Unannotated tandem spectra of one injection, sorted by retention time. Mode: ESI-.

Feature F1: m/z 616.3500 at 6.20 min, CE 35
+ (below 10%): 114.1367,123.1170,265.2248,422.0487,496.6526
++ (10-40%): 376.2403,463.2872,480.2968
+++ (above 40% of base peak): 481.2976,571.3481

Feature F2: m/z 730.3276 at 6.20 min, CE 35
+ (below 10%): 96.9234,117.9510,161.1729,193.9415,243.9306,264.2544,475.7899,584.6119,678.1184,693.7159
++ (10-40%): 100.9337,115.9205,158.9757
+++ (above 40% of base peak): 462.2883,552.3382,594.3864,684.4362

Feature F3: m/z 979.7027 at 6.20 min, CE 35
++ (10-40%): 99.8611,113.0607
+++ (above 40% of base peak): 112.8827,116.0138,123.0954,124.9952,128.9177,136.0822,155.0843,180.1907,221.0587,246.0455,248.1231,250.1761,255.2313,262.7190,402.2343,430.5107,648.4918,905.0697

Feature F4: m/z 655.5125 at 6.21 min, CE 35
+++ (above 40% of base peak): 150.9585,245.9134,365.3552,378.4563,570.3459,585.9154

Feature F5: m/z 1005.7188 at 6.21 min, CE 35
+++ (above 40% of base peak): 115.9391,119.9204,126.1085,158.1701,195.9765,396.8196,666.8544

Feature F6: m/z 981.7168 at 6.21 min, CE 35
+++ (above 40% of base peak): 102.9914,115.0293,121.9205,122.1145,125.8436,144.0060,212.0713,217.0987,246.8602,331.2186,337.2589,551.0326,698.3767,874.9550

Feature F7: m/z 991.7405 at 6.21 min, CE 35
+++ (above 40% of base peak): 113.8908,130.1611,176.1261,227.2536,298.2928,503.7845,507.2391,622.2682

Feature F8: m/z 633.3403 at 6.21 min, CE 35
+++ (above 40% of base peak): 322.8625,435.7657,571.1288,573.8331,599.2095

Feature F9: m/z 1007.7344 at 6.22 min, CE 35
++ (10-40%): 160.9598,178.7936,220.1559,242.1888,265.8996,266.7726,321.2562,360.9990,388.0992,649.1418,754.3282
+++ (above 40% of base peak): 281.2468,293.2091

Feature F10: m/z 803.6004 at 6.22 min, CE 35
++ (10-40%): 206.8483,281.2470,485.9393,530.1667,567.3878
+++ (above 40% of base peak): 803.6005

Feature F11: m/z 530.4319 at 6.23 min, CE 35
++ (10-40%): 74.8925,151.8972,303.3670,425.9486
+++ (above 40% of base peak): 84.0085

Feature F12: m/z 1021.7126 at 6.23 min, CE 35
+++ (above 40% of base peak): 112.0377,259.9493,268.7370,269.1365,281.2471,297.0876,425.8453,570.5999,680.8314,881.7027

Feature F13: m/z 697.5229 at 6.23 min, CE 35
++ (10-40%): 90.8503,91.5412,95.3703,98.2764,114.4423,121.7552,124.5185,165.4535,185.7895,221.1528,281.2468
+++ (above 40% of base peak): 173.4077

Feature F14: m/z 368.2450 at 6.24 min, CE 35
++ (10-40%): 71.9556,98.1016,181.0339,199.0438,213.9472,224.0757,315.9188
+++ (above 40% of base peak): 296.0966,324.0911

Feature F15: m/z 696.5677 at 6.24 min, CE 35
+++ (above 40% of base peak): 81.0073,128.0629,205.0899,301.7382,402.0181,453.1193,542.2689,555.1029,656.7327

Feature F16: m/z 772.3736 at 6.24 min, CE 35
+ (below 10%): 100.9361,107.0963,133.1517
++ (10-40%): 115.9199,158.9677,367.2034,407.9126,424.3718,538.6713,713.9526
+++ (above 40% of base peak): 100.9328,158.9746,462.2851,594.3805,726.4776

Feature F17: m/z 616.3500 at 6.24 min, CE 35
+ (below 10%): 108.0941,135.0264,139.9408,173.9178,297.0827,299.2512,337.0070,375.2382,376.2384,379.6819
++ (10-40%): 463.2878,480.2955
+++ (above 40% of base peak): 481.2972,571.3472

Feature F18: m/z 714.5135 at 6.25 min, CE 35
+++ (above 40% of base peak): 100.9334,102.9691,334.1128,392.8316,430.2520

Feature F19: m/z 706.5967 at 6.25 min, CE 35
++ (10-40%): 117.9646,184.0450,210.8491,232.7548,246.7508,386.3419,496.7256
+++ (above 40% of base peak): 614.1194,642.5845,660.5959

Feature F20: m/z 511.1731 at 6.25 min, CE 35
++ (10-40%): 112.9851,184.0437,220.2610,224.2052,238.9308,300.7913,375.2495,413.8829
+++ (above 40% of base peak): 102.9562,315.0611,333.0716,465.1681

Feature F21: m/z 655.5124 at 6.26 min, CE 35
+++ (above 40% of base peak): 100.9330,141.1592,143.9885,160.0056,274.1115,411.0875,428.2618

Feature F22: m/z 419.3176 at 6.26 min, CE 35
++ (10-40%): 70.0699,92.8718,123.1455,133.9945,148.9557,157.0056,375.2733
+++ (above 40% of base peak): 89.0238,357.2812

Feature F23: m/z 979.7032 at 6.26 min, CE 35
+++ (above 40% of base peak): 105.9529,220.0304,336.8735,353.8460,407.1253,434.1366,518.7161,544.3835,574.4017,773.1584

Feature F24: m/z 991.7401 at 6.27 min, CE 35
+++ (above 40% of base peak): 158.0033,184.2380,223.7603,302.9638,361.4275,865.8121

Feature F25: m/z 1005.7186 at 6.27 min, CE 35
++ (10-40%): 100.0923,100.8829
+++ (above 40% of base peak): 186.9563,204.2299,267.7603,281.2469,328.9172,415.4660,500.3549,756.7774,759.1572,771.6021,950.5320

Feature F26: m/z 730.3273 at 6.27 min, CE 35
+ (below 10%): 101.0155,115.9208,388.4720,399.6534,490.7356
++ (10-40%): 100.9336,158.9755,554.3138
+++ (above 40% of base peak): 462.2881,552.3381,594.3856,684.4355

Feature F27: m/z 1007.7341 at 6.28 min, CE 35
++ (10-40%): 99.0985
+++ (above 40% of base peak): 242.8937,281.2465,350.1049,381.1587,537.0361,921.5526,950.4002

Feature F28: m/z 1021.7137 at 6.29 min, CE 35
++ (10-40%): 123.0874,206.9712,207.9919,229.1519,266.2392,784.9009
+++ (above 40% of base peak): 281.2468,344.2758,874.9985,929.7346

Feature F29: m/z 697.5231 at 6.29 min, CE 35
+++ (above 40% of base peak): 149.0237,281.2470,324.0939,330.7119,369.9955,480.2959,525.9978

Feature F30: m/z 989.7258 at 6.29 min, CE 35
+++ (above 40% of base peak): 380.2774,626.7880,745.8742,750.7094,766.3018,984.7684

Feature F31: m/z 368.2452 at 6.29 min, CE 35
++ (10-40%): 88.0095,130.9639,161.9014,183.0499,186.9988,199.0447,268.0652,276.9930
+++ (above 40% of base peak): 224.0756,296.0966,324.0916

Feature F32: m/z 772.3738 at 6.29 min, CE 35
+ (below 10%): 89.9654,100.9360,105.8896,122.9888,128.9808,135.8798,182.1291,309.2632,565.2162,591.4402
++ (10-40%): 100.9328,115.9199,591.1225
+++ (above 40% of base peak): 158.9744,462.2848,594.3807,726.4775

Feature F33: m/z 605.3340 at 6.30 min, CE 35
++ (10-40%): 208.2281,343.3539,397.9977
+++ (above 40% of base peak): 100.9330,115.9200,158.9745

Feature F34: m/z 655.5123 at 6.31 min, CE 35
+++ (above 40% of base peak): 88.9010,88.9430,144.9579,152.1366,327.3728,356.9473,382.3695,530.2196,558.9427,604.0046

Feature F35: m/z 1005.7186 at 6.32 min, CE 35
++ (10-40%): 115.9103,121.9373
+++ (above 40% of base peak): 123.1348,125.8519,151.9132,194.9173,203.1201,218.2321,219.2528,237.2225,281.2471,340.7587,564.2463,678.3021,851.2293,964.6938,985.8921

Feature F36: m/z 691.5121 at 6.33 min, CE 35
+ (below 10%): 88.0931,89.9063,107.9348,162.8432,251.7475,266.8210,481.7117,685.0825
+++ (above 40% of base peak): 99.0080,627.5173,645.5281

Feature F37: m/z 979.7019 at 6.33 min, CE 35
+++ (above 40% of base peak): 99.9903,213.0972,220.0526,255.2319,356.2856,457.5296,554.8161,556.5718,569.6860

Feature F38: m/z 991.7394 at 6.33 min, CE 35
+++ (above 40% of base peak): 100.8601,108.8563,293.8926,330.3310,338.7067,390.8729,440.9946

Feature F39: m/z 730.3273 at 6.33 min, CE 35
+ (below 10%): 109.8672,133.1613,141.8906,161.1836,166.0442,219.8340,220.7799,242.2257,274.0395,328.0699,375.8657,386.2482,459.9104,489.3271
++ (10-40%): 100.9338,115.9205,158.9756,375.2383
+++ (above 40% of base peak): 462.2877,552.3386,594.3855,684.4360

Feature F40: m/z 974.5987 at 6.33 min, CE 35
++ (10-40%): 104.8673,134.8902,138.9714,164.8727,177.0711,202.0912,280.2077,401.0706,519.6194
+++ (above 40% of base peak): 112.9849,860.6047

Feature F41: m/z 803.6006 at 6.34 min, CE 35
+ (below 10%): 88.0755,93.9291,94.0712,99.0104,120.1045
++ (10-40%): 167.1062,255.2315,263.7129,268.0001,325.0704
+++ (above 40% of base peak): 803.6014

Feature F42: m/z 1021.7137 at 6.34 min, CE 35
++ (10-40%): 104.1259
+++ (above 40% of base peak): 119.9702,133.1493,134.8536,137.9892,142.8335,152.8526,281.2469,369.2791,411.2687,440.5087,498.1693,566.5314,582.7171,827.3021,829.7975

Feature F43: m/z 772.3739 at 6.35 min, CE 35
+ (below 10%): 90.0522,99.0076,100.1253,100.9360,108.9510,114.0404,141.9166,156.9648,178.1234,244.8601,262.7550,357.2999,416.7259,563.6966
++ (10-40%): 115.9200,375.2360,480.2962
+++ (above 40% of base peak): 100.9329,158.9745,462.2839,594.3815,726.4780

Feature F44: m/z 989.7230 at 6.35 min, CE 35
+++ (above 40% of base peak): 103.0482,277.8509,436.8344,529.5800,586.4352,690.4818

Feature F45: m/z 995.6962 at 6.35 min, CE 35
+++ (above 40% of base peak): 119.0793,123.9529,125.9074,135.0777,140.8870,141.1257,255.2297,264.0467,760.9792,981.7358

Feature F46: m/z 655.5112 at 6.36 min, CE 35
+ (below 10%): 80.6754,82.9085,85.5923,86.6305,107.1875,120.7639,227.6420,247.3436
++ (10-40%): 111.6372,123.0600,173.3995,564.1451
+++ (above 40% of base peak): 173.4086

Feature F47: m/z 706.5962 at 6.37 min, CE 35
++ (10-40%): 118.9565,127.9573,167.9863
+++ (above 40% of base peak): 229.8383,488.4707,642.5854,660.5970

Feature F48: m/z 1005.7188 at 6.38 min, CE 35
+++ (above 40% of base peak): 98.8513,123.1324,125.9672,142.9711,154.9037,262.2805,269.9950,281.2468,298.6849,333.2710,341.2279,348.7685,450.1665,537.7874,787.6500,793.8666,970.6876,1003.8755

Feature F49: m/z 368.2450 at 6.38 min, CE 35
++ (10-40%): 84.0592,86.9826,92.0571,117.0945,181.0338,183.0499,199.0445,240.8843,268.0662
+++ (above 40% of base peak): 224.0759,296.0965,324.0915

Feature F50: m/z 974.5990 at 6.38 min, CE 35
++ (10-40%): 106.0257,138.1605,153.1237,210.9562,238.1314,285.9252,347.9764,450.4164,523.9670,796.5580,882.5887
+++ (above 40% of base peak): 112.9848,860.6072

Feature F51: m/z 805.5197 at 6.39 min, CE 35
+ (below 10%): 100.9331,102.9590,104.8527,137.1210,157.8153,163.8873,211.2200,236.1514,281.2460,282.3507,322.2875,333.6645
++ (10-40%): 102.9560,687.5408
+++ (above 40% of base peak): 627.5175,759.6137

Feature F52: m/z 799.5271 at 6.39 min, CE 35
++ (10-40%): 96.9688,220.7964,313.0253,329.2734,401.4514,409.1467
+++ (above 40% of base peak): 96.9594,799.5303

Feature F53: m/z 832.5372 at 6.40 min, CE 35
++ (10-40%): 93.9916,113.0259,118.8633,127.1426,162.8456,170.0091,200.2433,321.8184,354.7888,367.2434,458.9265,653.1537
+++ (above 40% of base peak): 129.9748,688.5443,786.4446

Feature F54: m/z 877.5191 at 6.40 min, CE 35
+ (below 10%): 97.9639,110.9868,118.9655,123.1014,234.8065,297.7942,312.2632,315.1631,395.8652,432.2150,435.1064,602.7972,693.5264,836.6293
++ (10-40%): 699.5573,741.6010,831.6514
+++ (above 40% of base peak): 146.9602,174.9549

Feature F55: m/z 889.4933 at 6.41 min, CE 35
++ (10-40%): 96.9970,110.9752,186.9285,273.2709,445.7318,700.0743,781.0936,829.2384
+++ (above 40% of base peak): 687.5417,762.4343,821.5065

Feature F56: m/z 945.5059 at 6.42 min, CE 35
+ (below 10%): 183.1715,192.9783,274.9471,275.3435,388.2098,422.9103,484.0700
++ (10-40%): 146.9602,242.9421
+++ (above 40% of base peak): 174.9549

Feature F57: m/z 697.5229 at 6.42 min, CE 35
+++ (above 40% of base peak): 85.1183,91.0809,149.8130,329.3060,347.0683,359.0550,411.1510,466.1706,509.9690,676.2287

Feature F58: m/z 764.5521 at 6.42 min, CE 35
+ (below 10%): 92.1101,94.9756,114.8785,126.0047,128.0538,128.8415,238.0301,250.1126,385.4668,413.1535,481.2762
++ (10-40%): 627.5163
+++ (above 40% of base peak): 628.5203,687.5417,718.5719,764.5526

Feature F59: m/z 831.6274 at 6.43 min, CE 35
+ (below 10%): 101.8583,123.1314,128.9194,128.9576,144.0423,197.1335,223.9347,258.2802,348.2703,397.7033,449.0751
++ (10-40%): 168.0419,831.6233
+++ (above 40% of base peak): 687.5414

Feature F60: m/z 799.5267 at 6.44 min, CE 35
+ (below 10%): 103.9012,108.0571,109.9652,112.8815,123.1462,128.8716,166.9988,169.0492,182.0788,230.0638,524.2695
++ (10-40%): 96.9688,687.5441
+++ (above 40% of base peak): 96.9594,799.5300

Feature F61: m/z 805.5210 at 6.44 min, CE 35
+ (below 10%): 91.8949,107.0567,120.0377,123.0956,140.1260,140.8711,143.1169,155.8835,166.1963,167.9321,193.8626,376.8919,444.0525,477.8650,488.8915,504.7855,553.6243
++ (10-40%): 102.9561,687.5415
+++ (above 40% of base peak): 627.5181,759.6147

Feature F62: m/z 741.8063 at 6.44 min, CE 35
+ (below 10%): 113.8961
++ (10-40%): 157.1328,160.9268,176.9038,239.9769,274.3099,314.2589,510.6808
+++ (above 40% of base peak): 689.5475

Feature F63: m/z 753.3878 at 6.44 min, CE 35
++ (10-40%): 88.9549,93.8903
+++ (above 40% of base peak): 109.9952,111.9556,125.0964,133.9228,135.8814,154.1564,199.1684,344.9574,389.6983,464.7517,499.2064,511.4540,525.3782,707.5456

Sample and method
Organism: Homo sapiens
Mass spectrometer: Obitrap ID-X Tribrid
Method: HILIC, negative ESI, metabolomics
Material: tibial bone
Decomposition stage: Fresh
Time: 2-10 days (fresh, pre-placement)
Clinical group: deceased body donor
Title: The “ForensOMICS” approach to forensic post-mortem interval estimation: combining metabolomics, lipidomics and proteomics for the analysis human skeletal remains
